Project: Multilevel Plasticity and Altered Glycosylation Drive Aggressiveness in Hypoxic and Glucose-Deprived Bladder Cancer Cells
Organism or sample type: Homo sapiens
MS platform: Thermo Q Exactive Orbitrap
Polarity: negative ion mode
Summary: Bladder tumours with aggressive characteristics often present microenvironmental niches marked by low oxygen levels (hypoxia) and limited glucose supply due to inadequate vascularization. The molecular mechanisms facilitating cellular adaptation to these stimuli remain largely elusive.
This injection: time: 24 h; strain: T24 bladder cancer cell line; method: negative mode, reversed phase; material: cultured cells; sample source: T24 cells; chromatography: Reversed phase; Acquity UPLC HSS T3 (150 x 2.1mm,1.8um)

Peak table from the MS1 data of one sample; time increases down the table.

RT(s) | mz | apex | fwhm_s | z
937 | 176.858 | 1.1e5 | 8 | -
939 | 519.329 | 5.2e5 | 6 | -
939 | 137.917 | 3.8e5 | 11 | -
939 | 263.917 | 3.5e5 | 6 | -
939 | 547.324 | 3.1e5 | 6 | -
939 | 386.843 | 2.7e5 | 20 | -
939 | 306.938 | 2.7e5 | 21 | -
939 | 226.946 | 1.8e5 | 11 | -
939 | 346.842 | 1.5e5 | 5 | -
939 | 322.930 | 1.5e5 | 11 | -
939 | 359.899 | 1.5e5 | 9 | -
939 | 192.971 | 1.4e5 | 5 | -
939 | 464.777 | 1.2e5 | 9 | -
939 | 248.888 | 1.2e5 | 11 | -
940 | 229.959 | 5.3e5 | 15 | -
940 | 338.918 | 5.1e5 | 10 | -
940 | 320.934 | 4.9e5 | 10 | -
940 | 138.859 | 3.7e5 | 14 | -
940 | 308.942 | 3.6e5 | 8 | -
940 | 297.839 | 3.6e5 | 11 | -
940 | 278.950 | 3.3e5 | 8 | -
940 | 270.942 | 3.2e5 | 8 | -
940 | 184.963 | 3.1e5 | 17 | -
940 | 234.762 | 2.3e5 | 8 | -
940 | 317.899 | 2.2e5 | 8 | -
940 | 358.889 | 2.2e5 | 10 | -
940 | 226.982 | 2.1e5 | 14 | -
940 | 380.914 | 2.1e5 | 9 | -
940 | 374.933 | 1.7e5 | 5 | -
940 | 370.911 | 1.6e5 | 5 | -
940 | 300.903 | 1.5e5 | 8 | -
940 | 232.915 | 1.5e5 | 11 | -
940 | 92.919 | 1.4e5 | 14 | -
940 | 508.833 | 1.4e5 | 8 | -
940 | 342.917 | 1.3e5 | 11 | -
940 | 355.896 | 1.3e5 | 10 | -
940 | 258.953 | 1.3e5 | 14 | -
940 | 312.926 | 1.3e5 | 9 | -
940 | 488.847 | 1.1e5 | 8 | -
941 | 128.877 | 5.6e5 | 18 | -
941 | 328.898 | 5.5e5 | 13 | -
941 | 340.921 | 5.3e5 | 11 | -
941 | 218.971 | 5.3e5 | 15 | -
941 | 162.983 | 4.8e5 | 21 | -
941 | 118.008 | 4.7e5 | 14 | -
941 | 190.975 | 4.3e5 | 9 | -
941 | 386.882 | 3.4e5 | 12 | -
941 | 232.764 | 3.2e5 | 8 | -
941 | 325.834 | 3.0e5 | 19 | -
941 | 310.922 | 2.8e5 | 9 | -
941 | 326.831 | 2.6e5 | 23 | -
941 | 224.951 | 2.6e5 | 11 | -
941 | 352.872 | 2.6e5 | 17 | -
941 | 420.860 | 2.5e5 | 9 | -
941 | 249.911 | 2.4e5 | 11 | -
941 | 448.855 | 2.4e5 | 11 | -
941 | 298.937 | 2.2e5 | 9 | -
941 | 368.916 | 2.1e5 | 11 | -
941 | 290.901 | 2.0e5 | 9 | -
941 | 230.767 | 2.0e5 | 6 | -
941 | 348.929 | 1.9e5 | 11 | -
941 | 367.847 | 1.7e5 | 13 | -
941 | 310.839 | 1.7e5 | 27 | -
941 | 180.862 | 1.7e5 | 15 | -
941 | 396.873 | 1.7e5 | 10 | -
941 | 266.886 | 1.6e5 | 24 | -
941 | 346.891 | 1.6e5 | 10 | -
941 | 406.870 | 1.5e5 | 9 | -
941 | 90.997 | 1.5e5 | 9 | -
941 | 175.920 | 1.5e5 | 11 | -
941 | 348.916 | 1.4e5 | 9 | -
941 | 236.942 | 1.4e5 | 8 | -
941 | 174.865 | 1.4e5 | 15 | -
941 | 364.889 | 1.4e5 | 14 | -
941 | 296.841 | 1.3e5 | 15 | -
941 | 350.868 | 1.3e5 | 8 | -
941 | 352.906 | 1.3e5 | 5 | -
941 | 321.873 | 1.2e5 | 18 | -
941 | 208.942 | 1.2e5 | 6 | -
941 | 408.909 | 1.2e5 | 8 | -
941 | 412.851 | 1.1e5 | 8 | -
942 | 176.998 | 4.4e5 | 14 | -
942 | 178.967 | 4.4e5 | 14 | -
942 | 212.958 | 4.1e5 | 19 | -
942 | 170.833 | 3.9e5 | 10 | -
942 | 267.922 | 3.4e5 | 17 | -
942 | 168.836 | 2.6e5 | 10 | -
942 | 192.994 | 2.4e5 | 17 | -
942 | 268.919 | 2.2e5 | 17 | -
942 | 188.949 | 2.1e5 | 17 | -
942 | 366.912 | 1.9e5 | 9 | -
942 | 172.830 | 1.8e5 | 10 | -
942 | 148.984 | 1.4e5 | 31 | -
942 | 201.994 | 1.4e5 | 9 | -
942 | 200.934 | 1.4e5 | 11 | -
942 | 312.855 | 1.4e5 | 18 | -
942 | 378.846 | 1.4e5 | 6 | -
942 | 406.822 | 1.3e5 | 6 | -
942 | 336.894 | 1.3e5 | 24 | -
942 | 154.959 | 1.3e5 | 11 | -
